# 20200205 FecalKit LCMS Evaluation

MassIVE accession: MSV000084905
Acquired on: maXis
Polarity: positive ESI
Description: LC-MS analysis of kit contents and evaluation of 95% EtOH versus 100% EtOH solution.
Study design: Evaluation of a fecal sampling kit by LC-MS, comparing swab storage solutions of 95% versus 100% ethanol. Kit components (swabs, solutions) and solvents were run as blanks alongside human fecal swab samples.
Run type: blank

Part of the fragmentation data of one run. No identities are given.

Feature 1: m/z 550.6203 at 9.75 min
strong (>30%): 550.6278
medium (5-30%): 298.3347
weak (<5%): 80.9150 223.0760 253.1223 296.3192 299.3390 369.1923 547.4225 548.4086

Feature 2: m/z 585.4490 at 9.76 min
strong (>30%): 585.4531
medium (5-30%): 80.9151 123.0147 181.0674 210.0722 293.1655 311.1308 582.2880 583.2611 583.3138

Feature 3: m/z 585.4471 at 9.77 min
strong (>30%): 585.4503
medium (5-30%): 193.0604 216.9059 279.1057 325.1114 341.1537 582.2891 583.2797 583.3401
weak (<5%): 583.0112

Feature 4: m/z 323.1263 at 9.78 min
strong (>30%): 95.0586 123.0149 123.0599 184.9585 189.0964 204.0875 267.1088 321.1229 321.1615 321.1804

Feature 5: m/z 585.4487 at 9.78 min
strong (>30%): 585.4482
medium (5-30%): 132.9652 197.0628 255.1034 583.2932
weak (<5%): 155.0444 267.0806 519.2584 582.3708 582.4808

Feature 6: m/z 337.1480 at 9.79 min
strong (>30%): 97.0719 135.0928 321.3025 335.1220 335.1877 337.1529
medium (5-30%): 95.0565 221.0961 303.2957 335.2524

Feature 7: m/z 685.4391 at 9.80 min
strong (>30%): 685.4393
medium (5-30%): 191.0047 267.1105 311.1381 351.1625 367.1912 391.2011 625.5777 669.5750 683.3273

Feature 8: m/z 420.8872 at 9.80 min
strong (>30%): 158.9395 165.0683 169.0210 203.0873 226.9361 233.0616 251.1121 265.0931 419.2377 419.3061

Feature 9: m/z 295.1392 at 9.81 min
strong (>30%): 90.9472 295.1407
medium (5-30%): 80.9160 123.0163 158.9446 226.9333 237.0940 293.1221 293.1627 293.1915

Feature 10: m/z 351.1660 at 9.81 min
strong (>30%): 80.9164 349.1949 351.1674
medium (5-30%): 123.0156 205.0649 223.0782 233.0984 283.1069 349.1541 349.2720

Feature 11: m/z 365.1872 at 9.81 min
strong (>30%): 80.9147 137.0325 158.9409 237.0964 265.1227 305.1599 307.1534 321.1538 363.1659 365.1844

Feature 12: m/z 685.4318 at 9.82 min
strong (>30%): 685.4410
medium (5-30%): 123.0137 170.9475 209.0607 216.9050 351.1390 400.1835 412.8448 423.1840 683.3561

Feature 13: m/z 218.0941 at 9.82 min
strong (>30%): 80.9165 82.9135 90.9459 218.0923
medium (5-30%): 132.9618 144.9604 157.9659 173.0329 203.0818 215.9648

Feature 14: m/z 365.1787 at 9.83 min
strong (>30%): 363.1694 365.1833
medium (5-30%): 119.0598 137.0320 163.0182 181.0389 181.0625 237.0881 275.1479 363.2399

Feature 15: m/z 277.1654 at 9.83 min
strong (>30%): 80.9188 82.9128 123.0149 138.8838 143.0138 148.0629 171.0148 217.1355 221.0963 247.1657

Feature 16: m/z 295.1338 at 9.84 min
strong (>30%): 90.9468 123.0163 158.9417 195.0770 226.9327 237.0927 293.1270 293.1590
medium (5-30%): 179.0456 179.0861

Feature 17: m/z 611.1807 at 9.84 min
strong (>30%): 609.3374
medium (5-30%): 123.0195 158.9984 162.8875 188.0199 226.9305 295.0977 309.1231 355.0597 381.2022

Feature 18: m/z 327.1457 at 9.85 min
strong (>30%): 80.9160 90.9464 158.9409 181.0617 197.0630 325.1533
medium (5-30%): 170.9507 183.0442 265.0907 268.0822

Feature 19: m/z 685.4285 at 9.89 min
strong (>30%): 685.4387
medium (5-30%): 80.9161 191.0499 213.0315 238.0967 351.1759 447.1930 510.2448 682.4338 683.4321

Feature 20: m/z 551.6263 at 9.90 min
strong (>30%): 551.6320
medium (5-30%): 298.3346 299.3390
weak (<5%): 102.9846 123.0176 193.0650 271.1010 343.1725 548.2905 549.4080

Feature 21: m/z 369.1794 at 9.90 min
strong (>30%): 181.0631 367.1651 369.1835
medium (5-30%): 82.9144 123.0143 137.0346 195.0810 223.0795 281.1170 367.1964

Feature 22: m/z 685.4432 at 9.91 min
strong (>30%): 685.4354
medium (5-30%): 158.9441 242.9211 367.1707 383.1581 682.3375 683.3465 683.3862 683.4813
weak (<5%): 279.1416

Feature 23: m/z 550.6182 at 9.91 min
strong (>30%): 550.6264
medium (5-30%): 298.3357
weak (<5%): 216.9022 265.1414 296.3190 299.3321 405.2563 433.2119 489.2419 548.6073

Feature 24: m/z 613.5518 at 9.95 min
strong (>30%): 613.5503
medium (5-30%): 80.9155 90.9476 137.0336 193.0659 295.1462 309.1165 610.3389 611.3382 611.4763

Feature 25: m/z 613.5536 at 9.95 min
strong (>30%): 123.0145 610.3422 613.5558
medium (5-30%): 90.9447 197.0571 237.0957 249.0934 443.2195 611.3308 611.3684

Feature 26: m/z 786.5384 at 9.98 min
strong (>30%): 122.0698 124.0609
medium (5-30%): 123.0714 125.0654 327.0631 439.1932 551.3171 607.3954 663.4508 664.4754

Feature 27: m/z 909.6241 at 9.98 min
strong (>30%): 247.1520 248.1528
medium (5-30%): 124.0599 181.0774 249.0967 329.1527 349.0547 590.3804 850.4737 885.1205

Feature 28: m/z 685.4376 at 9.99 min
strong (>30%): 685.4367

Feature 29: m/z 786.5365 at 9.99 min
strong (>30%): 122.0703 124.0610
medium (5-30%): 123.0133 132.9626 439.1955 495.2618 496.2701 551.3207 663.4612 664.4611

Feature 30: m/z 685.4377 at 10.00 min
strong (>30%): 685.4369

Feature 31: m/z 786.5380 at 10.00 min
strong (>30%): 122.0703 124.0613
medium (5-30%): 123.0738 125.0631 327.0691 439.1964 495.2636 607.3942 663.4573 664.4581

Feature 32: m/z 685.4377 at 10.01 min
strong (>30%): 685.4377

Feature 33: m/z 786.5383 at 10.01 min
strong (>30%): 122.0698 124.0613 663.4563
medium (5-30%): 439.1976 495.2655 496.2645 551.3220 607.3876 664.4541
weak (<5%): 665.4706

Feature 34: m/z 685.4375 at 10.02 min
strong (>30%): 685.4370

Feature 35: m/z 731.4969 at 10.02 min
strong (>30%): 686.4385 687.4435 688.4454
medium (5-30%): 729.3705 731.4902
weak (<5%): 551.3325 607.3754 685.4341 689.4527 727.6177

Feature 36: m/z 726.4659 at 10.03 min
strong (>30%): 685.4369 686.4415
medium (5-30%): 687.4448

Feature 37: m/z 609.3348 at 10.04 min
strong (>30%): 609.3392
medium (5-30%): 156.9825 175.0145 197.0562 285.0560 295.1426 309.1517 323.1683 363.1696 607.3287

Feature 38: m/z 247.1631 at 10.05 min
strong (>30%): 124.0610
medium (5-30%): 125.0623 148.0634
weak (<5%): 166.0928 189.0915

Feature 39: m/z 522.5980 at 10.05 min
strong (>30%): 522.5926
medium (5-30%): 82.9140 90.9466 216.9031 235.1140 255.1045 321.1236 397.1734 454.9560 520.2791

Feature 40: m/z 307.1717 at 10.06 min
strong (>30%): 90.9473 97.0351 99.0149 165.0284 179.0439 181.0817 193.0632 247.0831 305.1475 307.1682

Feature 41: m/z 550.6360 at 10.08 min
strong (>30%): 298.3313
medium (5-30%): 193.0641 216.9031 265.1667 289.0919 299.3349 309.1161 358.2413 461.2910 548.6024

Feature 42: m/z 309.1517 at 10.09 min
strong (>30%): 307.1423 309.1559
medium (5-30%): 80.9180 137.0290 163.0500 179.0477 181.0594 221.1002 226.0932 307.1690

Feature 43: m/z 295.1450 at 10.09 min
strong (>30%): 90.9455 158.9427 226.9368 237.0908 293.1203 293.1589
medium (5-30%): 129.0300 225.0678 229.9422 238.0949

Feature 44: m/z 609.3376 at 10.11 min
strong (>30%): 609.3397
medium (5-30%): 192.0905 258.0749 305.1268 329.1613 341.1503 365.1799 530.9863 607.3258 607.3765

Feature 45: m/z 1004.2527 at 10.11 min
strong (>30%): 226.9336 233.0209 341.1411 343.1666 358.0625 372.0946 458.3384 491.1817 1002.3881 1004.2505

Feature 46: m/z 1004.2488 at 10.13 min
strong (>30%): 1004.2505
medium (5-30%): 225.0310 341.0123 345.1414 355.0609 371.0877 429.0846 431.0838 512.2286 1002.3009

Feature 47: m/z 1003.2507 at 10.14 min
strong (>30%): 1003.2493
medium (5-30%): 179.9497 266.9646 267.1111 301.0508 355.0659 356.0641 360.0190 372.0848 446.1174

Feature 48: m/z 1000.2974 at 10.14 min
strong (>30%): 223.0455 267.9849 281.0377 285.0010 299.0536 343.0004 355.0604 359.0248 371.0923 372.1069

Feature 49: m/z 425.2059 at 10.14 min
strong (>30%): 123.0169 423.1971 425.2056
medium (5-30%): 90.9464 137.0355 181.0638 197.0565 235.1174 293.1627 309.1224

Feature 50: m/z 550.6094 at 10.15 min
strong (>30%): 298.3336 299.3408
medium (5-30%): 209.0651 222.0722 296.3332 300.3363 368.9965 394.3844 465.2374 481.2401

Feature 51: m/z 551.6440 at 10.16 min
strong (>30%): 298.3365
medium (5-30%): 158.9393 237.0895 253.0880 267.0998 296.3238 299.3400 481.2198 549.2357 549.3346

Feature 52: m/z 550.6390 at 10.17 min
strong (>30%): 298.3343
medium (5-30%): 137.0351 181.0632 190.9051 217.0699 226.9378 285.1194 293.1600 296.3202 299.3357

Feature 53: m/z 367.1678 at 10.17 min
strong (>30%): 80.9166 181.0633 237.0933 365.1796 367.1674
medium (5-30%): 137.0347 181.0251 253.1170 265.1229 309.1561

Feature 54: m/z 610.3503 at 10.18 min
strong (>30%): 102.9862 123.0163 175.0967 223.0744 237.0887 268.9539 283.2515 295.1068 325.1560 607.3273

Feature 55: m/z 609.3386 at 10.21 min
strong (>30%): 609.3364
medium (5-30%): 80.9149 90.9472 132.9616 161.0015 172.9565 181.0636 309.1171 352.1699 607.3195

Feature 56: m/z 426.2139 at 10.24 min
strong (>30%): 118.9817 123.0152 222.1484 223.0759 237.0947 289.1438 292.0888 350.1510 424.2301 426.2196

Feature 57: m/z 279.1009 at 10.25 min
strong (>30%): 98.0419 158.1310 165.0709 203.0626 205.0621 211.0896 220.0821 221.0947 277.1242 277.1674

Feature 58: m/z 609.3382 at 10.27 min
strong (>30%): 609.3425
medium (5-30%): 165.0312 182.0713 226.9354 253.0925 309.1627 381.1908 467.2091 607.2361 607.3239

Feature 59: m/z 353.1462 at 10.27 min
strong (>30%): 90.9458 123.0146 351.1686 351.2037 353.1468
medium (5-30%): 158.9437 216.9057 270.0431 293.1258 351.1355

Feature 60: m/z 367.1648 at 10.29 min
strong (>30%): 367.1681
medium (5-30%): 123.0155 137.0303 179.0474 179.0853 181.0647 277.1833 365.1270 365.1737 365.2318
